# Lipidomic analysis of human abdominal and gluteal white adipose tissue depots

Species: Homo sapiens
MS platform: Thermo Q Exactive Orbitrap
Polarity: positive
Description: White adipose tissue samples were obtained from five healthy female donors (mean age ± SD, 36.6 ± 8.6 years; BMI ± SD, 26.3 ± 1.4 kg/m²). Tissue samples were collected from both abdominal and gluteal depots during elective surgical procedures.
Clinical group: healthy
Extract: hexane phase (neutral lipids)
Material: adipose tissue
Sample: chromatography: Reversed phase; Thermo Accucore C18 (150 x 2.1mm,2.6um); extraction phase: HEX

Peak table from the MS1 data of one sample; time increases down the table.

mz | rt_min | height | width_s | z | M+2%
443.8335 | 9.46 | 6.0e4 | 64 | - | -
468.3378 | 9.51 | 1.7e6 | 13 | 1 | 6
313.1442 | 9.51 | 6.2e5 | 341 | - | -
493.3905 | 9.51 | 3.9e5 | 13 | - | -
300.8961 | 9.51 | 2.1e5 | 713 | - | -
503.4122 | 9.51 | 1.2e5 | 40 | - | -
618.3501 | 9.51 | 1.2e5 | 394 | - | -
516.3919 | 9.51 | 1.2e5 | 152 | - | -
277.1290 | 9.51 | 1.1e5 | 388 | - | -
328.0823 | 9.51 | 1.1e5 | 277 | - | -
411.1731 | 9.51 | 9.9e4 | 261 | - | -
725.6136 | 9.51 | 9.3e4 | 282 | - | -
257.1907 | 9.51 | 9.1e4 | 168 | - | -
251.0009 | 9.51 | 8.4e4 | 136 | - | -
782.6514 | 9.51 | 7.8e4 | 40 | - | -
315.2538 | 9.51 | 7.3e4 | 69 | - | -
469.3938 | 9.51 | 7.3e4 | 171 | - | -
722.5950 | 9.51 | 7.2e4 | 58 | - | -
458.3490 | 9.51 | 6.9e4 | 53 | - | -
376.2707 | 9.51 | 6.8e4 | 37 | - | -
863.7555 | 9.51 | 6.4e4 | 27 | - | -
607.3926 | 9.55 | 9.9e5 | 11 | - | -
624.4193 | 9.55 | 6.1e5 | 8 | - | -
652.4506 | 9.55 | 4.7e5 | 11 | - | -
370.1293 | 9.55 | 1.1e5 | 187 | - | -
573.8512 | 9.55 | 1.0e5 | 258 | - | -
363.2290 | 9.55 | 8.2e4 | 56 | - | -
629.3745 | 9.60 | 2.8e5 | 11 | - | -
505.3536 | 9.60 | 8.0e4 | 21 | - | -
289.2744 | 9.60 | 7.5e4 | 56 | - | -
674.4129 | 9.60 | 7.5e4 | 45 | - | -
766.6207 | 9.60 | 7.4e4 | 64 | - | -
255.1962 | 9.60 | 7.4e4 | 88 | - | -
438.3496 | 9.60 | 6.9e4 | 40 | - | -
460.3352 | 9.68 | 4.3e5 | 11 | - | -
461.3417 | 9.68 | 3.0e5 | 11 | - | -
411.3634 | 9.68 | 1.8e5 | 11 | - | -
624.5219 | 9.68 | 1.6e5 | 13 | - | -
269.1755 | 9.68 | 6.4e4 | 83 | - | -
562.4847 | 9.73 | 1.1e5 | 32 | - | -
747.5358 | 9.73 | 6.8e4 | 24 | - | -
539.4090 | 9.82 | 2.9e5 | 35 | 1 | -
515.8934 | 9.82 | 1.7e5 | 269 | - | -
598.5069 | 9.82 | 7.8e4 | 45 | - | -
328.3217 | 9.82 | 6.6e4 | 43 | - | -
644.4939 | 9.82 | 6.3e4 | 19 | - | -
446.8891 | 9.82 | 5.9e4 | 35 | - | -
606.5110 | 9.86 | 2.0e5 | 11 | - | -
580.4955 | 9.86 | 1.9e5 | 24 | - | -
585.4512 | 9.86 | 1.3e5 | 11 | - | -
528.4266 | 9.86 | 7.4e4 | 80 | - | -
765.6453 | 9.91 | 7.1e4 | 48 | - | -
325.2015 | 9.91 | 6.7e4 | 21 | - | -
522.5989 | 9.95 | 2.6e5 | 35 | 1 | -
647.4242 | 9.95 | 1.7e5 | 21 | 1 | -
596.4894 | 9.95 | 1.6e5 | 19 | - | -
601.4436 | 9.95 | 1.3e5 | 69 | - | -
342.8695 | 9.95 | 5.7e4 | 29 | - | -
457.2735 | 9.99 | 6.8e4 | 37 | - | -
490.8709 | 9.99 | 6.3e4 | 96 | - | -
385.1550 | 9.99 | 6.1e4 | 35 | - | -
325.2378 | 9.99 | 5.7e4 | 19 | - | -
998.2916 | 10.04 | 7.1e5 | 11 | 1 | 93
552.4338 | 10.04 | 1.6e5 | 16 | - | -
394.3027 | 10.04 | 1.3e5 | 53 | - | -
758.5723 | 10.04 | 9.0e4 | 43 | - | -
464.8961 | 10.04 | 8.7e4 | 266 | - | -
632.5279 | 10.08 | 2.4e5 | 11 | - | -
349.0610 | 10.08 | 7.2e4 | 29 | - | -
259.1332 | 10.13 | 8.4e4 | 56 | - | -
494.8310 | 10.13 | 6.9e4 | 21 | - | -
491.3762 | 10.13 | 6.5e4 | 21 | - | -
371.2804 | 10.13 | 6.3e4 | 24 | - | -
317.1158 | 10.17 | 7.9e4 | 40 | - | -
578.5235 | 10.17 | 6.8e4 | 107 | - | -
417.3469 | 10.17 | 6.4e4 | 35 | - | -
301.1418 | 10.22 | 6.9e5 | 61 | 1 | -
335.1261 | 10.22 | 5.1e5 | 61 | 1 | -
531.4874 | 10.22 | 2.7e5 | 11 | - | -
519.4401 | 10.22 | 2.0e5 | 43 | - | -
586.5427 | 10.22 | 9.5e4 | 250 | - | -
768.6359 | 10.22 | 6.2e4 | 48 | - | -
521.3196 | 10.26 | 6.2e5 | 13 | - | -
509.5058 | 10.26 | 5.3e5 | 16 | 1 | -
554.4284 | 10.26 | 1.7e5 | 29 | - | -
469.3299 | 10.26 | 1.7e5 | 53 | - | -
551.4262 | 10.26 | 1.0e5 | 11 | - | -
881.7608 | 10.31 | 1.2e5 | 51 | 1 | -
880.8274 | 10.31 | 8.4e4 | 271 | - | -
455.3147 | 10.31 | 7.5e4 | 53 | - | -
429.2616 | 10.31 | 7.1e4 | 24 | - | -
518.4583 | 10.35 | 9.4e5 | 19 | 1 | -
531.4424 | 10.35 | 6.5e5 | 19 | 1 | -
686.5574 | 10.35 | 1.7e5 | 16 | - | -
622.5059 | 10.35 | 1.5e5 | 11 | - | -
511.3565 | 10.35 | 1.2e5 | 13 | - | -
497.4581 | 10.35 | 1.2e5 | 37 | - | -
950.8049 | 10.35 | 1.1e5 | 11 | - | -
493.1235 | 10.35 | 1.1e5 | 346 | - | -
624.8489 | 10.35 | 1.1e5 | 173 | - | -
514.4849 | 10.35 | 9.8e4 | 35 | - | -
888.7665 | 10.35 | 7.9e4 | 117 | - | -
257.1003 | 10.35 | 7.8e4 | 19 | - | -
371.3279 | 10.35 | 7.3e4 | 29 | - | -
259.1911 | 10.35 | 6.6e4 | 35 | - | -
863.7906 | 10.35 | 6.2e4 | 29 | - | -
369.3525 | 10.39 | 1.6e6 | 16 | 1 | -
473.4003 | 10.39 | 8.5e5 | 16 | 1 | -
357.1479 | 10.39 | 8.2e5 | 21 | 1 | -
371.1636 | 10.39 | 6.8e5 | 21 | 1 | -
780.6369 | 10.39 | 4.8e5 | 16 | 1 | -
672.5440 | 10.39 | 3.7e5 | 16 | 1 | -
343.1322 | 10.39 | 3.6e5 | 21 | - | -
385.1791 | 10.39 | 3.2e5 | 21 | - | -
580.4955 | 10.39 | 3.0e5 | 11 | - | -
524.5056 | 10.39 | 2.6e5 | 11 | - | -
585.4513 | 10.39 | 1.9e5 | 16 | - | -
266.1734 | 10.39 | 1.3e5 | 21 | - | -
311.9298 | 10.39 | 1.3e5 | 285 | - | -
477.0980 | 10.39 | 1.1e5 | 11 | - | -
415.1068 | 10.39 | 1.1e5 | 229 | - | -
556.5309 | 10.39 | 9.4e4 | 11 | - | -
879.7501 | 10.39 | 8.9e4 | 24 | - | -
456.1418 | 10.39 | 8.7e4 | 56 | - | -
656.5506 | 10.39 | 8.7e4 | 13 | - | -
504.4430 | 10.39 | 8.3e4 | 11 | - | -
919.8171 | 10.39 | 8.2e4 | 226 | - | -
507.1394 | 10.39 | 8.2e4 | 141 | - | -
955.7601 | 10.39 | 7.3e4 | 11 | - | -
256.9627 | 10.39 | 7.2e4 | 40 | - | -
429.1234 | 10.39 | 7.2e4 | 35 | - | -
662.5021 | 10.44 | 2.9e5 | 16 | - | -
642.5326 | 10.44 | 2.2e5 | 40 | - | -
546.4888 | 10.44 | 1.9e5 | 13 | - | -
528.4999 | 10.44 | 1.3e5 | 38 | - | -
606.5110 | 10.44 | 1.2e5 | 11 | - | -
544.4229 | 10.44 | 1.2e5 | 45 | - | -
651.8684 | 10.44 | 9.3e4 | 107 | - | -
261.1118 | 10.44 | 7.6e4 | 56 | - | -
549.4892 | 10.44 | 7.4e4 | 152 | - | -
853.8027 | 10.44 | 7.1e4 | 152 | - | -
554.5158 | 10.48 | 2.8e5 | 16 | - | -
576.4986 | 10.48 | 2.7e5 | 11 | - | -
533.4557 | 10.48 | 2.4e5 | 16 | - | -
511.4739 | 10.48 | 1.4e5 | 46 | - | -
514.3773 | 10.48 | 1.3e5 | 166 | - | -
634.8779 | 10.48 | 1.0e5 | 202 | - | -
907.7789 | 10.48 | 8.2e4 | 93 | - | -
561.4504 | 10.53 | 1.8e6 | 14 | 1 | -
774.2541 | 10.53 | 1.3e6 | 16 | 1 | 57
556.4947 | 10.53 | 1.3e6 | 11 | 1 | -
577.4450 | 10.53 | 1.0e6 | 8 | 1 | -
535.4340 | 10.53 | 4.2e5 | 21 | - | -
447.3845 | 10.53 | 3.2e5 | 171 | 1 | -
593.4183 | 10.53 | 2.3e5 | 13 | - | -
601.5241 | 10.53 | 1.4e5 | 29 | - | -
492.8857 | 10.53 | 1.1e5 | 205 | - | -
396.9078 | 10.53 | 7.9e4 | 157 | - | -
376.2702 | 10.53 | 7.5e4 | 19 | - | -
722.5015 | 10.57 | 5.3e5 | 22 | - | -
563.4674 | 10.57 | 3.3e5 | 13 | - | -
668.6210 | 10.57 | 2.5e5 | 19 | - | -
754.6208 | 10.57 | 1.9e5 | 30 | 1 | -
1070.7593 | 10.57 | 1.5e5 | 16 | - | -
388.2552 | 10.57 | 1.5e5 | 733 | - | -
500.3962 | 10.57 | 1.5e5 | 203 | - | -
753.4247 | 10.62 | 1.6e6 | 13 | 1 | -
752.5389 | 10.62 | 1.1e6 | 19 | 1 | -
745.4925 | 10.62 | 9.2e5 | 16 | 1 | -
706.4953 | 10.62 | 9.0e5 | 11 | 1 | -
721.5083 | 10.62 | 8.6e5 | 16 | - | -
731.4929 | 10.62 | 8.4e5 | 16 | 1 | -
821.4107 | 10.62 | 4.3e5 | 11 | 1 | -
670.4121 | 10.62 | 3.5e5 | 13 | - | -
383.3162 | 10.62 | 2.7e5 | 16 | - | -
751.5259 | 10.62 | 2.7e5 | 11 | - | -
648.4293 | 10.62 | 2.6e5 | 8 | - | -
792.6056 | 10.62 | 2.2e5 | 13 | - | -
442.1261 | 10.62 | 2.0e5 | 184 | - | -
341.2336 | 10.62 | 1.9e5 | 13 | - | -
668.5467 | 10.62 | 1.6e5 | 48 | - | -
486.3804 | 10.62 | 1.3e5 | 248 | - | -
722.5311 | 10.66 | 1.5e6 | 19 | - | -
663.4089 | 10.66 | 1.5e6 | 13 | 1 | -
680.4334 | 10.66 | 1.2e6 | 13 | - | -
770.4159 | 10.66 | 4.3e5 | 11 | - | -
743.3932 | 10.66 | 4.2e5 | 11 | - | -
780.5340 | 10.66 | 3.6e5 | 16 | 1 | -
750.5234 | 10.66 | 2.6e5 | 16 | - | -
571.4620 | 10.66 | 1.7e5 | 54 | - | -
427.8476 | 10.66 | 1.4e5 | 120 | - | -
835.5245 | 10.71 | 5.6e5 | 19 | 1 | -
1075.7133 | 10.71 | 4.2e5 | 22 | 1 | -
708.4474 | 10.71 | 3.6e5 | 19 | - | -
1045.6504 | 10.71 | 2.3e5 | 19 | - | -
328.2573 | 10.71 | 1.0e5 | 43 | - | -
426.8428 | 10.71 | 9.5e4 | 347 | - | -
564.5000 | 10.75 | 9.8e5 | 11 | 1 | -
547.4734 | 10.75 | 9.1e5 | 13 | 1 | -
702.5379 | 10.75 | 1.4e5 | 91 | - | -
751.5561 | 10.75 | 1.4e5 | 19 | - | -
385.8739 | 10.75 | 1.1e5 | 418 | - | -
528.4270 | 10.75 | 8.2e4 | 11 | - | -
551.5048 | 10.75 | 8.1e4 | 30 | - | -
587.4662 | 10.80 | 1.2e6 | 14 | 1 | -
337.2743 | 10.80 | 1.6e5 | 24 | - | -
436.8721 | 10.80 | 1.3e5 | 574 | - | -
283.2273 | 10.80 | 1.2e5 | 265 | - | -
864.8028 | 10.80 | 9.1e4 | 30 | - | -
461.3651 | 10.80 | 9.0e4 | 78 | - | -
608.5265 | 10.84 | 1.3e6 | 19 | 1 | -
613.4820 | 10.84 | 6.4e5 | 16 | - | -
614.4846 | 10.84 | 4.5e5 | 48 | 1 | -
629.4571 | 10.84 | 1.8e5 | 11 | - | -
603.4396 | 10.84 | 1.6e5 | 11 | - | -
483.3427 | 10.84 | 1.2e5 | 262 | - | -
373.2959 | 10.84 | 1.2e5 | 246 | - | -
522.5259 | 10.89 | 4.0e5 | 8 | - | -
533.4553 | 10.89 | 1.7e5 | 16 | - | -
307.8575 | 10.89 | 9.7e4 | 70 | - | -
330.3374 | 10.89 | 8.7e4 | 158 | - | -
342.8693 | 10.89 | 6.9e4 | 22 | - | -
492.8858 | 10.93 | 7.9e4 | 80 | - | -
362.2910 | 10.93 | 7.5e4 | 75 | - | -
550.2190 | 10.98 | 4.6e5 | 14 | 1 | -
305.9129 | 10.98 | 7.9e4 | 24 | - | -
334.8764 | 10.98 | 6.9e4 | 56 | - | -
639.4978 | 11.02 | 8.5e5 | 22 | 1 | -
1072.3105 | 11.02 | 5.2e5 | 11 | 1 | 104
603.4614 | 11.02 | 3.4e5 | 22 | 1 | -
505.3540 | 11.02 | 8.5e4 | 64 | - | -
904.7651 | 11.02 | 8.2e4 | 11 | - | -
634.5424 | 11.07 | 1.6e6 | 22 | 1 | -
368.8836 | 11.07 | 1.6e5 | 665 | - | -
760.5862 | 11.07 | 9.9e4 | 16 | - | -
395.2892 | 11.07 | 7.7e4 | 56 | - | -
598.5062 | 11.11 | 6.2e5 | 22 | 1 | -
546.4563 | 11.11 | 3.5e5 | 13 | - | -
540.3944 | 11.11 | 2.4e5 | 13 | - | -
549.9195 | 11.11 | 1.2e5 | 152 | 2 | -
461.8303 | 11.16 | 8.9e4 | 80 | - | -
378.9018 | 11.16 | 6.4e4 | 21 | - | -
538.5211 | 11.20 | 8.2e5 | 11 | 1 | -
560.5029 | 11.20 | 5.9e5 | 11 | - | -
520.5106 | 11.20 | 2.8e5 | 11 | - | -
278.8941 | 11.20 | 1.1e5 | 155 | - | -
734.5710 | 11.20 | 9.2e4 | 13 | - | -
656.5500 | 11.20 | 8.9e4 | 59 | - | -
337.2359 | 11.20 | 7.2e4 | 45 | - | -
579.4282 | 11.25 | 8.2e4 | 48 | - | -
552.1986 | 11.25 | 8.1e4 | 53 | - | -
608.5270 | 11.29 | 9.8e5 | 13 | 1 | -
624.5220 | 11.29 | 8.2e5 | 13 | 1 | -
613.4824 | 11.29 | 6.4e5 | 13 | - | -
433.4057 | 11.29 | 3.4e5 | 11 | - | -
408.2314 | 11.29 | 1.0e5 | 112 | - | -
455.3147 | 11.29 | 7.7e4 | 133 | - | -
535.4019 | 11.29 | 7.3e4 | 19 | - | -
629.4779 | 11.34 | 5.2e5 | 13 | 1 | -
575.4672 | 11.34 | 1.5e5 | 21 | - | -
270.2799 | 11.34 | 1.2e5 | 72 | - | -
253.1806 | 11.34 | 9.7e4 | 62 | - | -
765.6452 | 11.34 | 8.2e4 | 69 | - | -
315.2540 | 11.34 | 6.2e4 | 32 | - | -
682.5636 | 11.38 | 9.4e4 | 59 | - | -
655.4947 | 11.38 | 7.8e4 | 11 | - | -
794.6530 | 11.38 | 7.6e4 | 13 | - | -
766.6212 | 11.38 | 6.1e4 | 13 | - | -
736.6107 | 11.42 | 1.4e5 | 155 | - | -
686.5582 | 11.47 | 2.1e5 | 16 | - | -
550.6303 | 11.47 | 1.1e5 | 45 | - | -
575.5046 | 11.47 | 7.2e4 | 16 | - | -
628.4992 | 11.51 | 7.1e4 | 16 | - | -
596.5277 | 11.56 | 2.0e5 | 13 | - | -
601.4828 | 11.56 | 1.9e5 | 13 | - | -
586.5060 | 11.60 | 1.9e5 | 16 | - | -
591.4613 | 11.60 | 1.1e5 | 13 | - | -
317.1158 | 11.60 | 8.7e4 | 128 | - | -
415.1068 | 11.60 | 8.2e4 | 72 | - | -
279.1809 | 11.60 | 7.2e4 | 59 | - | -
528.4266 | 11.60 | 6.9e4 | 35 | - | -
737.6143 | 11.60 | 6.9e4 | 24 | - | -
848.2744 | 11.65 | 8.0e5 | 11 | - | -
849.2751 | 11.65 | 6.9e5 | 11 | 1 | 42
417.3468 | 11.65 | 9.0e4 | 61 | - | -
349.0610 | 11.65 | 8.6e4 | 75 | - | -
439.8732 | 11.65 | 6.7e4 | 43 | - | -
504.8613 | 11.69 | 8.1e4 | 75 | - | -
432.3331 | 11.69 | 8.1e4 | 67 | - | -
452.2351 | 11.69 | 7.9e4 | 70 | - | -
341.2695 | 11.69 | 7.6e4 | 35 | - | -
325.2016 | 11.69 | 6.4e4 | 24 | - | -
650.5374 | 11.74 | 2.1e5 | 16 | - | -
618.5687 | 11.74 | 1.3e5 | 11 | - | -
676.5532 | 11.74 | 9.7e4 | 13 | - | -
513.4202 | 11.74 | 7.9e4 | 24 | - | -
391.1083 | 11.74 | 7.5e4 | 51 | - | -
612.5239 | 11.74 | 7.4e4 | 13 | - | -
514.8783 | 11.74 | 6.5e4 | 29 | - | -
582.5950 | 11.78 | 1.8e6 | 16 | 1 | 7
575.4918 | 11.78 | 3.8e5 | 11 | 1 | -
568.5794 | 11.78 | 1.6e5 | 13 | - | -
558.4029 | 11.78 | 9.0e4 | 96 | - | -
751.6296 | 11.78 | 8.9e4 | 35 | - | -
644.4955 | 11.78 | 8.6e4 | 117 | - | -
880.8275 | 11.78 | 8.5e4 | 70 | - | -
267.2326 | 11.78 | 7.7e4 | 122 | - | -
424.2037 | 11.78 | 7.5e4 | 48 | - | -
479.2632 | 11.82 | 8.3e4 | 59 | - | -
301.9011 | 11.82 | 7.5e4 | 16 | - | -
478.8453 | 11.87 | 9.3e4 | 158 | - | -
256.9627 | 11.87 | 7.9e4 | 67 | - | -
660.5582 | 11.91 | 1.2e6 | 19 | 1 | 11
665.5136 | 11.91 | 7.7e5 | 16 | 1 | -
670.5629 | 11.91 | 2.4e5 | 72 | 1 | -
675.5176 | 11.91 | 1.5e5 | 27 | - | -
464.8959 | 11.91 | 9.3e4 | 155 | - | -
766.6939 | 11.91 | 8.3e4 | 72 | - | -
639.4977 | 11.96 | 6.3e5 | 13 | - | -
1146.3298 | 11.96 | 4.2e5 | 11 | 1 | -
722.5951 | 11.96 | 9.8e4 | 83 | - | -
319.2851 | 11.96 | 8.4e4 | 75 | - | -
634.5422 | 12.00 | 9.5e5 | 13 | 1 | -
631.4721 | 12.00 | 8.1e5 | 11 | - | -
710.4749 | 12.00 | 5.8e5 | 13 | 1 | -
623.3699 | 12.00 | 3.2e5 | 11 | - | -
676.5301 | 12.00 | 1.9e5 | 11 | - | -
702.4161 | 12.00 | 9.9e4 | 11 | - | -
537.3578 | 12.00 | 8.9e4 | 48 | - | -
266.1735 | 12.00 | 7.7e4 | 104 | - | -
425.3666 | 12.00 | 6.6e4 | 45 | - | -
605.4558 | 12.05 | 1.1e6 | 16 | 1 | -
612.5579 | 12.05 | 7.0e5 | 352 | - | -
549.4891 | 12.05 | 4.4e5 | 16 | 1 | -
633.4902 | 12.05 | 4.0e5 | 13 | 1 | -
399.1790 | 12.05 | 3.4e5 | 319 | 1 | -
657.4688 | 12.05 | 3.3e5 | 11 | - | -
311.2585 | 12.05 | 3.2e5 | 16 | - | -
745.1723 | 12.05 | 2.5e5 | 13 | 1 | -
285.2430 | 12.05 | 2.4e5 | 21 | - | -
567.4994 | 12.05 | 1.1e5 | 11 | - | -
459.3034 | 12.05 | 8.1e4 | 51 | - | -
359.2057 | 12.05 | 7.0e4 | 75 | - | -
579.4417 | 12.09 | 4.3e5 | 11 | - | -
744.1717 | 12.09 | 3.2e5 | 16 | - | -
606.4805 | 12.09 | 2.9e5 | 29 | - | -
696.5784 | 12.09 | 1.7e5 | 88 | - | -
407.2846 | 12.09 | 1.6e5 | 222 | - | -
523.4738 | 12.09 | 1.5e5 | 21 | - | -
623.4525 | 12.09 | 1.1e5 | 24 | - | -
375.3226 | 12.09 | 9.4e4 | 107 | - | -
527.9064 | 12.09 | 9.1e4 | 37 | - | -
622.4542 | 12.09 | 9.0e4 | 21 | - | -
388.3433 | 12.09 | 8.5e4 | 83 | - | -
420.3199 | 12.09 | 8.5e4 | 88 | - | -
558.5111 | 12.14 | 7.9e5 | 13 | - | -
469.3304 | 12.14 | 1.6e5 | 308 | - | -
863.7554 | 12.14 | 7.5e4 | 21 | - | -
328.3583 | 12.14 | 7.4e4 | 69 | - | -
601.5239 | 12.18 | 6.1e5 | 29 | 1 | -
416.3746 | 12.18 | 1.7e5 | 316 | - | -
700.5757 | 12.18 | 1.4e5 | 40 | - | -
551.5528 | 12.18 | 1.3e5 | 11 | - | -
728.6056 | 12.18 | 1.2e5 | 11 | - | -
464.3752 | 12.18 | 1.1e5 | 133 | - | -
340.2937 | 12.18 | 9.9e4 | 21 | - | -
657.4875 | 12.22 | 1.3e6 | 11 | 1 | -
664.5890 | 12.22 | 6.1e5 | 11 | 1 | -
685.5209 | 12.22 | 4.1e5 | 11 | - | -
619.5312 | 12.22 | 2.0e5 | 13 | - | -
392.2658 | 12.22 | 9.9e4 | 120 | - | -
414.1840 | 12.22 | 9.3e4 | 149 | - | -
341.2331 | 12.22 | 7.3e4 | 53 | - | -
406.2811 | 12.27 | 7.0e5 | 289 | - | -
384.2084 | 12.27 | 7.0e5 | 327 | - | -
337.2742 | 12.27 | 6.8e5 | 13 | 1 | -
564.5002 | 12.27 | 3.3e5 | 13 | - | -
684.5797 | 12.27 | 2.1e5 | 53 | 1 | -
689.5338 | 12.27 | 1.5e5 | 40 | - | -
308.2803 | 12.27 | 8.8e4 | 310 | - | -
486.3803 | 12.27 | 8.3e4 | 37 | - | -
552.1984 | 12.27 | 8.0e4 | 29 | - | -
768.6363 | 12.27 | 7.8e4 | 107 | - | -
880.8266 | 12.27 | 7.7e4 | 27 | - | -
864.8034 | 12.27 | 7.6e4 | 59 | - | -
659.5062 | 12.31 | 7.4e5 | 11 | - | -
575.5047 | 12.31 | 7.2e5 | 13 | 1 | -
683.4851 | 12.31 | 4.2e5 | 16 | - | -
593.5149 | 12.31 | 2.4e5 | 11 | - | -
574.5424 | 12.31 | 2.0e5 | 11 | - | -
700.4753 | 12.31 | 1.5e5 | 11 | - | -
356.2894 | 12.31 | 9.3e4 | 67 | - | -
340.3946 | 12.31 | 8.0e4 | 35 | - | -
429.2615 | 12.31 | 7.7e4 | 32 | - | -
682.3646 | 12.31 | 7.3e4 | 16 | - | -
279.1808 | 12.31 | 7.1e4 | 32 | - | -
905.7666 | 12.31 | 7.0e4 | 32 | - | -
817.5739 | 12.31 | 6.7e4 | 37 | - | -
256.2642 | 12.36 | 1.1e5 | 155 | - | -
894.8086 | 12.36 | 8.8e4 | 51 | - | -
